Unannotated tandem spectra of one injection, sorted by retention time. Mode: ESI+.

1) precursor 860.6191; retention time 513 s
860.620:100 858.598:5 842.592:7 796.639:9 737.543:8 483.363:14 482.355:35 446.718:4 388.847:5 226.933:8 184.051:32 124.971:5 104.076:32 72.044:4

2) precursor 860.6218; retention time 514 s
860.625:100 858.602:8 842.612:14 797.628:10 796.615:15 738.548:14 737.548:15 546.645:10 544.309:13 483.360:36 482.359:57 184.051:50 124.971:7 104.077:77

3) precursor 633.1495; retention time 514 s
633.150:100 346.790:5 284.798:8 200.935:7 184.868:15

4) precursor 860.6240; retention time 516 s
860.617:100 797.633:7 796.614:13 738.560:7 737.561:8 656.568:5 544.313:9 483.356:10 482.356:46 321.306:6 185.055:6 184.052:33 104.077:32 86.063:7

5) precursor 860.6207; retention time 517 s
860.620:100 842.607:13 797.627:8 796.617:18 562.330:8 544.307:8 484.362:7 483.354:19 482.354:43 464.347:8 352.794:7 184.052:30 140.039:6 104.076:43

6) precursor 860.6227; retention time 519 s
860.619:100 842.614:12 797.626:9 796.626:16 737.560:7 602.574:7 544.316:8 483.361:17 482.356:54 464.335:7 216.904:6 184.869:8 184.053:44 104.075:41

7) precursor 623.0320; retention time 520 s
623.032:100 558.016:27 541.008:10 540.004:88 477.985:36 475.989:18 457.977:5 455.983:16 415.966:13 413.971:14 393.964:21 351.950:9 331.943:10 289.932:7

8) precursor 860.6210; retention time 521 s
860.618:100 843.611:8 797.625:9 796.609:13 673.571:10 673.500:8 544.315:13 483.362:9 482.358:43 464.353:8 320.851:9 284.801:8 184.052:24 104.076:48

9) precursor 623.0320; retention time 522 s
623.032:100 558.014:29 541.006:9 540.004:84 477.986:35 475.989:23 457.980:5 455.983:16 415.965:12 413.969:11 393.963:21 351.951:8 331.942:12 289.931:6

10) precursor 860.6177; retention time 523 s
860.620:100 842.608:17 797.635:8 796.623:14 737.544:12 505.266:7 483.356:23 482.356:56 446.712:7 284.799:11 184.868:6 184.051:38 146.957:8 104.075:37

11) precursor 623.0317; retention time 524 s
623.031:100 558.015:28 541.007:11 540.003:87 477.985:32 475.988:19 455.982:17 415.965:12 413.969:12 393.963:19 353.945:5 351.950:7 331.944:11 289.929:6

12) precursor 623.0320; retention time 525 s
623.032:100 558.015:28 541.005:8 540.003:80 477.985:29 475.989:16 457.977:6 455.983:15 415.966:10 413.971:10 393.963:17 351.951:6 331.943:9 289.929:6

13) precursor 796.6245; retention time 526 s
796.620:47 739.546:7 738.549:20 737.547:51 614.558:4 613.546:9 592.576:9 591.571:11 354.791:4 185.056:4 184.052:100 146.956:15 124.971:4

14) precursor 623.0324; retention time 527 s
623.032:100 558.016:25 541.005:10 540.004:79 477.986:31 475.989:17 457.976:4 455.983:13 415.966:10 413.971:10 393.962:16 351.951:6 331.944:9 289.929:5

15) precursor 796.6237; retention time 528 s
796.623:46 739.555:11 738.552:28 737.546:54 614.556:4 613.566:5 592.587:8 591.567:23 437.184:4 185.057:4 184.052:100 146.957:17 95.053:4 86.064:5

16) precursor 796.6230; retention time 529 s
796.623:45 739.557:8 738.553:26 737.546:32 613.558:6 592.565:5 591.571:17 185.053:5 184.051:100 146.956:16

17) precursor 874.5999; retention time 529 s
874.598:49 872.642:10 814.585:8 813.595:11 788.557:7 787.565:11 689.591:14 686.621:9 678.613:7 668.605:20 667.602:26 226.931:6 207.979:100 184.053:11

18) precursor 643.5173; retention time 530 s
625.506:7 522.524:9 521.509:11 520.505:38 519.496:45 518.490:100 502.489:19 501.485:31 500.481:54 346.780:6 334.298:8 280.250:15 263.248:7 262.237:41

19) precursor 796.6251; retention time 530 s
796.622:35 739.548:7 738.548:26 737.545:37 614.553:6 613.550:5 592.573:7 591.579:15 284.802:4 185.054:5 184.866:5 184.052:100 146.956:19 86.062:5

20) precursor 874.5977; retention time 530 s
874.600:44 872.653:10 813.584:7 788.577:13 787.577:9 690.587:7 689.585:8 687.618:6 686.619:7 668.610:17 667.601:34 207.979:100 120.938:12 85.068:7

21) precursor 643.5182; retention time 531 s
625.506:10 520.506:26 519.494:57 518.489:100 503.491:11 502.491:12 501.483:41 500.477:83 280.250:29 264.252:18 263.241:12 262.238:77 184.867:17 126.006:9

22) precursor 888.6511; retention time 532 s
888.648:100 871.643:9 870.643:10 544.315:8 520.503:6 518.486:4 511.388:8 510.391:24 492.382:5 483.360:6 482.354:33 342.770:5 184.053:33 104.076:39

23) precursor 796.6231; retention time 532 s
796.623:50 740.561:4 739.562:12 738.553:24 737.546:45 613.551:6 592.579:5 591.567:16 284.802:5 185.055:4 184.052:100 146.956:16 86.062:8 85.067:5

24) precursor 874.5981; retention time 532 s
874.598:43 872.651:7 813.578:13 787.560:11 690.581:7 689.582:10 686.596:6 685.614:9 668.603:6 667.607:25 207.978:100 184.053:10 127.122:7 85.067:7

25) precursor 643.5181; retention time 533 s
520.503:27 519.490:26 518.490:100 502.492:31 501.485:37 500.480:99 284.795:6 281.251:8 280.250:45 264.253:15 263.242:16 262.239:56 184.865:11 119.059:12

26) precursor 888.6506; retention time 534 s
888.649:100 886.640:6 871.643:6 870.636:10 702.608:5 701.612:6 572.362:5 544.323:5 511.393:8 510.387:28 483.363:10 482.354:28 184.052:17 104.076:38

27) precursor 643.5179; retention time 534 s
520.506:12 519.493:40 518.489:100 502.494:26 501.481:43 500.483:76 281.251:11 280.246:16 264.254:14 263.241:15 262.237:56 256.253:10 184.867:13 126.004:8

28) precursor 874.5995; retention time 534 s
874.595:44 872.663:10 813.578:10 788.570:14 787.563:14 690.584:7 689.583:11 687.614:6 686.619:11 669.616:12 668.610:15 667.603:29 207.979:100 184.050:6

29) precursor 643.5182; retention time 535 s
520.503:15 519.492:41 518.490:100 502.493:18 501.481:32 500.478:88 334.301:8 281.254:12 280.250:26 264.250:9 263.239:13 262.239:54 184.868:7 95.053:6

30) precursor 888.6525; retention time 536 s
888.650:100 886.615:6 871.646:6 870.638:12 701.620:7 544.315:6 511.392:10 510.392:31 483.359:9 482.356:28 464.350:5 185.055:4 184.051:17 104.076:31

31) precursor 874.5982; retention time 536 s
874.598:37 872.658:10 813.578:8 787.560:9 690.597:6 689.585:7 686.612:8 685.613:9 668.612:12 667.603:28 208.985:6 207.979:100 184.050:9 120.936:9

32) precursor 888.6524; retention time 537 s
888.650:100 870.650:9 702.613:5 701.602:7 544.320:4 511.394:9 510.389:31 483.362:7 482.356:33 207.978:5 184.868:5 184.053:17 104.076:43 86.060:4

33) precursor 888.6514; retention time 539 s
888.651:100 886.612:4 871.653:6 870.635:15 701.613:7 544.312:4 511.401:6 510.386:25 483.360:8 482.356:20 207.981:5 184.051:25 105.080:5 104.076:37

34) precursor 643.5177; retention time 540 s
520.503:10 519.496:38 518.489:100 502.489:8 501.483:31 500.478:87 334.298:3 281.256:5 280.249:26 264.256:8 263.242:13 262.237:55 245.212:4 109.070:4

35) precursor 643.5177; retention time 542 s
625.515:4 520.498:9 519.493:35 518.490:100 502.494:7 501.481:31 500.478:94 334.301:7 281.251:4 280.250:28 264.250:4 263.241:13 262.238:69 119.058:4

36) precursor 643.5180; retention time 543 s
520.503:15 519.495:29 518.490:100 502.491:10 501.482:35 500.480:84 334.298:7 281.255:4 280.250:24 263.242:10 262.238:62 256.246:4 245.210:4 95.053:4

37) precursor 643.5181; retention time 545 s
520.501:8 519.495:36 518.492:100 502.492:11 501.483:31 500.480:88 334.298:5 281.252:4 280.250:23 264.249:7 263.240:14 262.238:67 119.057:5 79.020:4

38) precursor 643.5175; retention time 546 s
625.504:4 520.502:8 519.494:34 518.489:100 502.491:10 501.483:32 500.480:98 334.303:4 281.253:6 280.249:24 264.249:5 263.241:16 262.238:60 119.059:3

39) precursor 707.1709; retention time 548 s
707.170:100 361.013:1 359.014:2 358.064:2 355.057:2 346.770:1 344.000:1 339.181:1 299.052:2 284.795:1 223.047:1 210.165:2 204.041:1 200.940:1

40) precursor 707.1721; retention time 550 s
707.174:100 663.451:5 495.262:12 488.883:5 447.707:5 446.681:6 369.784:6 346.777:5 339.097:6 337.133:5 200.933:8 184.868:24 90.943:12

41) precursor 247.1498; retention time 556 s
231.141:5 165.089:6 148.061:23 135.942:5 125.063:8 124.059:100 107.028:12 83.026:7

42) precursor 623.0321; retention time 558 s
623.031:100 558.014:30 541.007:10 540.004:84 477.986:32 475.989:21 457.978:6 455.982:18 415.966:11 413.969:11 393.963:21 351.949:6 331.944:10 289.931:5

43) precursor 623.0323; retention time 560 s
623.033:100 558.016:24 541.007:9 540.005:76 477.985:27 475.990:17 457.982:4 455.982:14 415.966:10 413.970:10 393.964:15 351.951:7 331.944:9 289.930:6

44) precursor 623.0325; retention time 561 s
623.032:100 558.015:29 541.008:12 540.005:98 477.985:37 475.989:23 457.979:6 455.982:19 415.965:13 413.972:14 393.963:22 351.951:8 331.942:9 289.930:7

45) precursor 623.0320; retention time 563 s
623.031:100 558.015:29 541.005:10 540.004:89 477.984:32 475.990:18 457.978:6 455.983:17 415.967:12 413.969:11 393.963:19 351.951:7 331.942:10 289.930:6

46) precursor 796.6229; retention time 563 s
796.621:49 739.551:6 738.549:19 737.547:70 614.541:4 613.559:7 591.573:21 226.933:5 216.903:4 185.058:5 184.052:100 146.956:20

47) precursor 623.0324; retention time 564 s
623.032:100 558.015:29 541.005:10 540.003:90 477.986:34 475.991:18 455.982:19 415.966:13 413.971:12 393.963:17 373.956:5 351.950:7 331.943:12 289.931:6

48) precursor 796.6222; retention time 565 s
796.622:61 739.567:10 738.548:30 737.552:66 736.534:3 615.569:5 613.549:11 592.572:5 591.569:20 284.800:4 226.933:5 184.051:100 146.956:26 86.063:6

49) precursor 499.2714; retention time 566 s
499.270:100 302.814:3 285.810:4 284.799:12 252.862:4 250.870:4 193.020:4 184.868:23 162.884:5 158.940:9 107.055:3 90.945:6 81.037:4

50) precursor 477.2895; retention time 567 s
475.383:7 366.162:16 365.153:29 339.117:7 327.105:11 310.097:13 309.095:54 307.093:10 284.802:14 271.033:7 254.028:8 253.027:100 251.030:12 184.865:10

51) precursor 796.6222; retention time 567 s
796.622:70 739.556:12 738.552:35 737.550:85 735.533:5 613.554:13 593.581:5 592.571:8 591.573:26 284.804:6 191.982:5 185.055:5 184.052:100 146.956:16

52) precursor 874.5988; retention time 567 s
874.597:40 872.647:6 813.585:5 788.567:11 787.567:13 689.584:9 686.614:5 685.610:6 668.607:13 667.605:25 284.801:7 207.979:100 184.050:6 120.935:5

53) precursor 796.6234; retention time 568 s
796.620:66 794.621:8 739.555:16 738.553:36 737.549:81 613.549:19 592.566:11 591.578:18 284.797:6 190.881:6 185.054:6 184.052:100 146.956:28 86.064:18

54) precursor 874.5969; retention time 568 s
874.600:36 872.648:5 814.597:4 787.560:11 689.586:12 687.611:5 686.624:6 668.608:13 667.602:16 446.319:4 284.800:5 207.978:100 146.958:5 120.938:6

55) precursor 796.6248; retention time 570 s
796.624:68 739.549:11 738.554:36 737.549:77 614.558:8 613.552:11 591.572:18 342.762:7 339.185:7 284.799:10 185.057:8 184.052:100 146.956:25 85.067:8

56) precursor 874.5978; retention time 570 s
874.600:50 872.653:6 813.582:12 787.572:18 690.591:9 689.581:15 686.614:6 668.608:22 667.601:29 284.797:7 208.980:12 207.979:100 113.102:6 85.067:7

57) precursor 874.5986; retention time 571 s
874.598:41 872.641:4 813.587:6 788.561:5 787.564:13 689.585:11 686.635:7 685.615:6 668.611:14 667.607:23 342.761:5 208.979:4 207.978:100 141.138:6

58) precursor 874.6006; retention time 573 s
874.598:39 872.658:8 814.591:5 813.580:11 788.557:5 787.564:12 690.601:6 689.584:12 686.608:8 668.615:12 667.602:30 207.979:100 120.937:6 85.067:5

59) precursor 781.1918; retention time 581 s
781.189:100 723.537:3 431.079:3 373.092:2 357.061:4 356.059:3 355.057:2 299.048:2 284.801:3 223.047:2 186.059:3 185.055:2 184.865:3 184.052:7

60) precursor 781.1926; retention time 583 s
781.190:100 779.526:5 777.639:4 723.526:8 446.703:4 372.091:4 357.062:6 355.061:11 342.760:4 283.040:5 226.933:4 223.043:4 184.050:9 80.914:4

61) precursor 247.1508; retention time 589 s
245.123:5 188.122:5 165.089:14 148.060:27 145.943:7 125.042:6 124.059:100 107.030:7

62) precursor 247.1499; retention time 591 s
154.048:5 148.061:29 124.059:100 107.028:15

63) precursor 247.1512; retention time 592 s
207.129:5 165.090:14 160.090:6 148.062:41 146.044:4 125.063:11 124.058:100 117.931:4 107.031:15 83.028:5

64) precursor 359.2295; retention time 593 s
359.232:100 357.235:5 357.193:32 184.866:16 163.086:5 135.091:6 93.038:5 90.947:7

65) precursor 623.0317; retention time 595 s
623.033:100 558.014:30 541.005:10 540.004:91 477.985:35 475.991:20 455.981:18 415.965:14 413.970:14 393.963:22 351.951:9 331.943:13 289.930:5 269.922:5

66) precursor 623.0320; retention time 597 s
623.032:100 558.016:27 541.006:9 540.003:88 477.986:33 475.989:16 457.979:5 455.982:16 415.967:10 413.969:10 393.962:19 351.950:7 331.943:9 289.931:6

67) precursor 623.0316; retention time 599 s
623.032:100 558.014:25 541.007:9 540.003:85 477.985:34 475.989:18 457.979:6 455.983:16 415.966:12 413.970:16 393.964:19 351.951:7 331.943:10 289.930:7

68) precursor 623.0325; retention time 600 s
623.031:100 558.015:30 541.009:10 540.003:85 477.986:33 475.989:20 455.983:17 415.965:12 413.971:11 393.963:19 353.945:4 351.950:8 331.945:11 289.929:7

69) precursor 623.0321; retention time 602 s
623.032:100 558.016:31 541.006:11 540.005:89 477.985:33 475.989:19 457.977:5 455.984:15 415.965:12 413.972:11 393.962:23 351.950:8 331.943:12 289.930:8

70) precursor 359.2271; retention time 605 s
359.229:100 357.237:12 357.191:27 184.871:9 159.089:5 74.060:6

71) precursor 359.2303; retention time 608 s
359.233:100 357.201:15 313.159:5 190.880:5 184.872:4 165.066:5 159.093:9 121.075:6 91.022:5

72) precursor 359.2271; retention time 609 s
359.231:100 357.194:30 357.150:6 313.179:4 254.076:5 209.056:6 206.986:5 190.027:7 184.866:7 163.049:5

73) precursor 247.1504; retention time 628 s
165.091:11 163.940:9 163.893:5 148.061:26 136.958:5 135.941:6 133.947:8 124.059:100 117.932:8 107.031:14 83.026:12

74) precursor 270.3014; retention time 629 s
270.299:100 268.146:4 227.237:11 226.235:25 204.052:5 187.203:8 186.201:21 171.099:5 114.098:7 102.097:6 97.067:5 83.053:5

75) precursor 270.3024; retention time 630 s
270.301:100 230.118:6 226.239:14 187.205:6 186.201:29 184.188:4 124.055:6 102.097:6

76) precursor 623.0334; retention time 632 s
623.031:100 558.015:34 541.004:10 540.003:89 477.985:27 475.990:21 457.974:4 455.981:16 415.967:10 413.967:14 393.964:19 351.951:11 331.945:14

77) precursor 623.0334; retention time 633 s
623.033:100 559.023:5 558.013:31 541.004:11 540.004:90 477.986:36 475.986:17 457.982:6 455.986:19 415.964:9 413.973:10 393.964:14 333.939:5 331.943:10

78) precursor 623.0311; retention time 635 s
623.031:99 558.013:36 541.001:10 540.004:100 477.987:30 475.989:19 457.978:8 455.980:22 415.964:11 413.969:16 393.963:20 331.946:9 289.933:7 125.964:7

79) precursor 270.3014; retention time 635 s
270.301:100 226.234:25 204.044:5 187.204:8 186.200:50 132.962:4 102.099:4

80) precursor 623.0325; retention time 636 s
623.031:100 558.017:29 541.005:12 540.004:80 478.987:6 477.987:28 475.993:15 455.982:12 415.967:7 413.971:12 393.963:12 331.945:7 289.930:5 125.965:7

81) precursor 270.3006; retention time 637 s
270.300:100 227.238:5 226.236:11 187.205:4 186.200:38 184.183:3 181.062:3 173.114:3 137.073:4 133.076:3 102.098:4

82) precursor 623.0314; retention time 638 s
623.030:100 558.014:25 541.002:10 540.003:92 477.984:36 475.990:16 457.974:7 455.981:12 415.968:10 413.970:11 393.962:14 351.952:8 331.942:7 289.930:7

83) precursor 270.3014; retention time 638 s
270.300:100 254.231:4 226.234:11 204.046:3 187.205:5 186.200:30 184.183:3 148.063:4

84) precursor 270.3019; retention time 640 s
270.301:100 268.246:3 226.234:12 187.202:4 186.201:28 184.190:5 172.060:2 100.081:3 85.068:8

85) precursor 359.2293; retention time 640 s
359.228:100 357.191:24 223.072:6 183.092:5 161.072:4 93.041:4 90.945:7

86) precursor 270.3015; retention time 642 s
270.301:100 268.257:3 226.235:25 209.171:3 187.205:4 186.200:31 184.185:6 147.057:3 134.976:4 102.099:6

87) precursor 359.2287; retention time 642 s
359.228:100 357.244:6 357.189:29 268.081:9 226.935:9 167.055:5 165.065:5 90.943:19

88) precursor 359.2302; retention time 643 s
359.228:100 357.193:16 268.077:3 159.094:4 121.072:5 99.036:3 90.944:15

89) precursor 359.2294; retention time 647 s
359.230:100 357.256:5 357.193:10 357.163:5 226.930:4 158.940:8 109.041:4 105.037:4

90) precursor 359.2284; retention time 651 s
359.231:100 357.198:16 223.075:5 217.083:5 197.055:4 90.944:5

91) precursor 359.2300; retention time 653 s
359.229:100 357.194:34 303.143:4 161.072:4 160.996:5 158.940:10 95.053:6 90.942:7

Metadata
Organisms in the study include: Sarcophyton glaucum, Sarcophyton trocheliophorum
MS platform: maXis
Method: C18 reverse phase, ESI positive, maXis
Title: Sarcophyton coral samples from Palau
Keywords: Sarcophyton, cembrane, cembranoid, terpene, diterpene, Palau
